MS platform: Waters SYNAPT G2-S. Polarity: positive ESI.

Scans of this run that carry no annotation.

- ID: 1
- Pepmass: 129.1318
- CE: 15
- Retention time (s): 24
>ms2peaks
mz 112.1066; rel 100
mz 87.0491; rel 17
mz 84.0727; rel 27

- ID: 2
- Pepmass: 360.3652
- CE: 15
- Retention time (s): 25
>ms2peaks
mz 360.3656; rel 100
mz 358.0038; rel 1
mz 347.2997; rel 1
mz 346.9842; rel 1
mz 346.2312; rel 1
mz 341.2591; rel 1
mz 327.9739; rel 1
mz 325.2719; rel 2
mz 285.7372; rel 1
mz 269.3013; rel 9
mz 268.3246; rel 1
mz 268.2977; rel 30
mz 261.9948; rel 1
mz 258.1353; rel 1
mz 236.8419; rel 2
mz 233.0801; rel 1
mz 227.0446; rel 1
mz 218.8277; rel 1
mz 193.1523; rel 1
mz 147.0754; rel 1
mz 145.0857; rel 1
mz 131.1618; rel 1
mz 129.0585; rel 1
mz 123.0711; rel 1
mz 92.0504; rel 1
mz 91.0467; rel 12
mz 65.0320; rel 2

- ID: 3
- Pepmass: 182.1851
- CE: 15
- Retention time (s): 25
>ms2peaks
mz 182.1865; rel 100
mz 156.0593; rel 35
mz 151.0783; rel 21
mz 149.0515; rel 34
mz 116.0501; rel 26
mz 111.0937; rel 25
mz 100.1043; rel 40

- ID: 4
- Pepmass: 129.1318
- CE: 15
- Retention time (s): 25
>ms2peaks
mz 113.1098; rel 91
mz 84.0717; rel 100

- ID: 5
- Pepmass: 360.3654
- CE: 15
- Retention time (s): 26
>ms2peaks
mz 360.3650; rel 100
mz 335.6565; rel 1
mz 321.2401; rel 1
mz 310.1514; rel 1
mz 305.1557; rel 2
mz 293.7313; rel 1
mz 278.2679; rel 1
mz 270.2433; rel 2
mz 269.3021; rel 10
mz 268.2984; rel 42
mz 245.0933; rel 1
mz 243.2098; rel 1
mz 240.2296; rel 1
mz 230.2207; rel 1
mz 225.7850; rel 1
mz 219.0973; rel 1
mz 214.8619; rel 1
mz 209.7727; rel 1
mz 191.1696; rel 4
mz 185.0856; rel 2
mz 136.1059; rel 1
mz 122.0540; rel 1
mz 120.0849; rel 1
mz 92.0498; rel 1
mz 91.0474; rel 11
mz 81.8838; rel 1
mz 66.0743; rel 1
mz 65.0305; rel 2

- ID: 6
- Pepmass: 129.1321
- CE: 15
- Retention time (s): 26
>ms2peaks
mz 112.1039; rel 100
mz 110.0888; rel 38
mz 52.9502; rel 32

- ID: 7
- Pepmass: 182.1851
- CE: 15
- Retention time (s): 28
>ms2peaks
mz 182.1868; rel 27
mz 182.1821; rel 34
mz 165.0950; rel 42
mz 150.0289; rel 59
mz 141.9572; rel 75
mz 121.0052; rel 37
mz 106.0574; rel 95
mz 100.1050; rel 39
mz 99.0651; rel 25
mz 95.0520; rel 81
mz 94.0566; rel 68
mz 84.0766; rel 37
mz 84.0386; rel 100
mz 83.0792; rel 27

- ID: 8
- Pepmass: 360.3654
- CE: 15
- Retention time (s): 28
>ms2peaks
mz 360.3661; rel 100
mz 358.6537; rel 1
mz 355.6650; rel 2
mz 343.0175; rel 1
mz 327.9780; rel 1
mz 315.3517; rel 1
mz 315.2536; rel 1
mz 308.0818; rel 1
mz 286.3088; rel 1
mz 279.1219; rel 1
mz 269.3004; rel 15
mz 268.3282; rel 1
mz 268.2983; rel 38
mz 266.3116; rel 1
mz 266.0988; rel 1
mz 264.9947; rel 1
mz 260.9842; rel 1
mz 230.2825; rel 1
mz 224.0804; rel 1
mz 196.0692; rel 1
mz 182.2177; rel 1
mz 164.0843; rel 1
mz 159.0745; rel 1
mz 152.1377; rel 1
mz 120.0825; rel 1
mz 116.0994; rel 1
mz 91.0469; rel 16
mz 65.0303; rel 1

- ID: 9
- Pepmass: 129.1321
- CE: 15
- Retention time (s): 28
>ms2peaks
mz 113.1101; rel 96
mz 112.1068; rel 86
mz 112.1032; rel 96
mz 104.0400; rel 78
mz 100.1041; rel 74
mz 85.0795; rel 81
mz 85.0755; rel 82
mz 84.0750; rel 100

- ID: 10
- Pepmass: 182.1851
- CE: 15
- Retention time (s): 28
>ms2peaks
mz 182.1845; rel 100
mz 168.0750; rel 10
mz 143.0240; rel 17
mz 135.0683; rel 13
mz 128.0584; rel 30
mz 125.1016; rel 23
mz 124.0672; rel 8
mz 98.9702; rel 29

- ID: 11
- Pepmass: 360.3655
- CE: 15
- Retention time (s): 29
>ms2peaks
mz 360.3655; rel 100
mz 357.3881; rel 1
mz 353.3442; rel 2
mz 346.3014; rel 1
mz 340.7586; rel 1
mz 333.2516; rel 1
mz 321.8414; rel 1
mz 289.1697; rel 1
mz 284.1685; rel 1
mz 281.0351; rel 1
mz 271.2505; rel 1
mz 269.3060; rel 2
mz 269.2990; rel 5
mz 268.2980; rel 32
mz 268.1844; rel 1
mz 243.1520; rel 1
mz 213.1676; rel 1
mz 210.8983; rel 1
mz 180.0578; rel 1
mz 170.0957; rel 1
mz 126.0845; rel 1
mz 121.0693; rel 1
mz 117.0614; rel 1
mz 110.0913; rel 1
mz 95.0786; rel 1
mz 92.0512; rel 2
mz 91.9151; rel 1
mz 91.0476; rel 14

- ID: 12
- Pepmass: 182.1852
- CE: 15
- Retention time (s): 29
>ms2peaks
mz 182.1853; rel 100
mz 155.1112; rel 11
mz 153.1071; rel 11
mz 137.0997; rel 11
mz 115.0446; rel 13
mz 100.9453; rel 26
mz 100.1051; rel 17
mz 93.0379; rel 10
mz 80.0438; rel 23

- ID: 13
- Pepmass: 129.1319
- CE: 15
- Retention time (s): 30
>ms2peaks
mz 112.1045; rel 100
mz 84.0750; rel 41

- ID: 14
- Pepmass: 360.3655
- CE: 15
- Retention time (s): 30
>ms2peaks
mz 360.3655; rel 100
mz 358.1801; rel 1
mz 284.1338; rel 1
mz 273.8229; rel 1
mz 270.3083; rel 1
mz 269.3031; rel 7
mz 269.2968; rel 6
mz 268.7878; rel 1
mz 268.3210; rel 1
mz 268.2982; rel 35
mz 268.2781; rel 1
mz 268.2283; rel 1
mz 262.9888; rel 1
mz 260.1414; rel 1
mz 243.1547; rel 1
mz 240.1110; rel 1
mz 232.8112; rel 1
mz 215.0585; rel 1
mz 207.8120; rel 1
mz 188.8859; rel 1
mz 176.0674; rel 1
mz 125.0576; rel 1
mz 115.0840; rel 1
mz 98.0523; rel 1
mz 97.9411; rel 1
mz 91.0472; rel 16
mz 65.0303; rel 1
mz 58.0578; rel 1

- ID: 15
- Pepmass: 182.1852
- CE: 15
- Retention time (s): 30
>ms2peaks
mz 182.1873; rel 75
mz 182.1820; rel 100
mz 166.0689; rel 27
mz 165.0960; rel 28
mz 147.0485; rel 21
mz 138.0620; rel 21
mz 109.0589; rel 51
mz 106.0585; rel 27
mz 101.1074; rel 48
mz 100.1031; rel 34

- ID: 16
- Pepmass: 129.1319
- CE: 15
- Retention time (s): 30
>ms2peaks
mz 112.1050; rel 100
mz 84.0739; rel 11

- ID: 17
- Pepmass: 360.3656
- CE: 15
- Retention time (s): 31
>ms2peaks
mz 360.3651; rel 100
mz 356.7227; rel 1
mz 326.2263; rel 1
mz 318.1777; rel 1
mz 312.9347; rel 1
mz 302.1947; rel 1
mz 286.3026; rel 1
mz 282.9751; rel 1
mz 282.2745; rel 1
mz 270.2437; rel 1
mz 270.0765; rel 1
mz 269.3047; rel 5
mz 269.2962; rel 2
mz 268.8835; rel 1
mz 268.2981; rel 34
mz 268.2281; rel 1
mz 263.7269; rel 1
mz 247.8609; rel 1
mz 246.1296; rel 1
mz 244.9936; rel 1
mz 218.9179; rel 1
mz 215.0994; rel 1
mz 207.2167; rel 1
mz 191.0555; rel 1
mz 180.1178; rel 1
mz 169.8807; rel 1
mz 91.0476; rel 17
mz 71.0652; rel 1

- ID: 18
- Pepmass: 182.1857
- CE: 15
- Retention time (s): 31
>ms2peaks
mz 182.1866; rel 100
mz 182.1824; rel 65
mz 164.0770; rel 22
mz 157.0712; rel 32
mz 155.0797; rel 17
mz 155.0533; rel 18
mz 137.0974; rel 35
mz 101.1068; rel 27
mz 98.0517; rel 30

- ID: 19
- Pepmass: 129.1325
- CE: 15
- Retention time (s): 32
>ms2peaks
mz 129.1330; rel 96
mz 117.0377; rel 43
mz 112.1069; rel 73
mz 93.0736; rel 41
mz 91.0446; rel 100

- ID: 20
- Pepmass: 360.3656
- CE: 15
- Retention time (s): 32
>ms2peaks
mz 360.3661; rel 100
mz 354.2701; rel 1
mz 345.0389; rel 1
mz 334.1656; rel 1
mz 328.2272; rel 1
mz 306.8468; rel 1
mz 305.1605; rel 1
mz 304.7724; rel 2
mz 293.9944; rel 1
mz 293.1615; rel 1
mz 287.2355; rel 1
mz 277.1643; rel 1
mz 269.3027; rel 8
mz 268.8518; rel 1
mz 268.2977; rel 53
mz 254.2467; rel 1
mz 242.2818; rel 1
mz 214.0524; rel 1
mz 212.1214; rel 1
mz 181.1091; rel 1
mz 176.0766; rel 1
mz 136.1097; rel 1
mz 121.0983; rel 1
mz 95.0420; rel 1
mz 93.0644; rel 1
mz 91.0464; rel 19
mz 58.0572; rel 1
mz 57.0640; rel 1

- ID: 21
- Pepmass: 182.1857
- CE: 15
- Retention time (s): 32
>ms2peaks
mz 182.1861; rel 100
mz 164.0816; rel 7
mz 152.9350; rel 17
mz 139.1165; rel 18
mz 138.1019; rel 18
mz 137.1009; rel 10
mz 125.0648; rel 15
mz 122.0894; rel 10
mz 83.0777; rel 17

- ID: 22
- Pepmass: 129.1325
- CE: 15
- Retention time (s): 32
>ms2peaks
mz 113.1115; rel 16
mz 112.1045; rel 99
mz 112.0932; rel 47
mz 112.0891; rel 37
mz 84.0746; rel 100

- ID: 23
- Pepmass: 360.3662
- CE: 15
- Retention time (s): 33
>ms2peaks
mz 360.3665; rel 100
mz 346.1918; rel 1
mz 330.2174; rel 1
mz 323.9262; rel 1
mz 318.1840; rel 1
mz 316.0112; rel 1
mz 299.1777; rel 1
mz 285.0949; rel 1
mz 281.2897; rel 1
mz 269.3001; rel 5
mz 268.8721; rel 1
mz 268.2980; rel 45
mz 264.9769; rel 1
mz 264.0740; rel 1
mz 259.1469; rel 1
mz 253.0279; rel 1
mz 224.1363; rel 1
mz 217.0947; rel 1
mz 213.0973; rel 1
mz 196.0723; rel 1
mz 135.1459; rel 2
mz 91.0473; rel 10

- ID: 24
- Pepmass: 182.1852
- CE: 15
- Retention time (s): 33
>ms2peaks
mz 182.1875; rel 100
mz 182.1828; rel 33
mz 167.1044; rel 31
mz 149.0998; rel 21
mz 148.0712; rel 20
mz 126.0838; rel 39
mz 121.0965; rel 21
mz 121.0691; rel 34
mz 120.0730; rel 33
mz 113.8786; rel 95
mz 99.9713; rel 21
mz 98.9683; rel 23
mz 95.0787; rel 31

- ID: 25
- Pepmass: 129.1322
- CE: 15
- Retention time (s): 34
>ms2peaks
mz 113.1080; rel 91
mz 112.1064; rel 100
mz 84.0740; rel 91

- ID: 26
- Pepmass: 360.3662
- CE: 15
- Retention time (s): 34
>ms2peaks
mz 360.3653; rel 100
mz 334.8958; rel 1
mz 334.2100; rel 1
mz 326.6586; rel 1
mz 325.1407; rel 1
mz 301.3303; rel 1
mz 297.1208; rel 1
mz 269.3020; rel 7
mz 268.8677; rel 1
mz 268.2986; rel 50
mz 253.1032; rel 1
mz 227.8587; rel 1
mz 214.0843; rel 1
mz 207.1451; rel 1
mz 187.1867; rel 1
mz 159.1050; rel 1
mz 154.0934; rel 1
mz 131.0576; rel 1
mz 92.0501; rel 1
mz 91.0470; rel 9

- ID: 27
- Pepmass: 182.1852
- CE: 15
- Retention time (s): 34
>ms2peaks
mz 182.1842; rel 100
mz 155.0801; rel 19
mz 123.0735; rel 17
mz 112.0596; rel 8
mz 100.1052; rel 21

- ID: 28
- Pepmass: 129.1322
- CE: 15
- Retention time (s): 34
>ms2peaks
mz 118.1023; rel 50
mz 112.1039; rel 89
mz 105.0614; rel 29
mz 84.0723; rel 100

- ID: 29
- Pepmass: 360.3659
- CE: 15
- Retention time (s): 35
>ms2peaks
mz 360.3656; rel 100
mz 354.1005; rel 1
mz 327.9857; rel 1
mz 318.2465; rel 1
mz 309.1242; rel 2
mz 270.3030; rel 1
mz 269.7049; rel 2
mz 269.3092; rel 2
mz 269.3007; rel 8
mz 268.2984; rel 60
mz 267.8040; rel 1
mz 263.1771; rel 1
mz 260.9293; rel 1
mz 259.0403; rel 1
mz 255.7546; rel 1
mz 212.0964; rel 1
mz 190.1038; rel 1
mz 172.0768; rel 1
mz 155.0531; rel 1
mz 149.1001; rel 1
mz 149.0168; rel 1
mz 148.1031; rel 1
mz 136.1047; rel 1
mz 107.0315; rel 2
mz 93.0545; rel 2
mz 91.0467; rel 15
mz 70.0573; rel 1

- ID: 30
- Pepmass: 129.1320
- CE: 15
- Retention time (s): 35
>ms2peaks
mz 114.6653; rel 49
mz 67.6134; rel 100
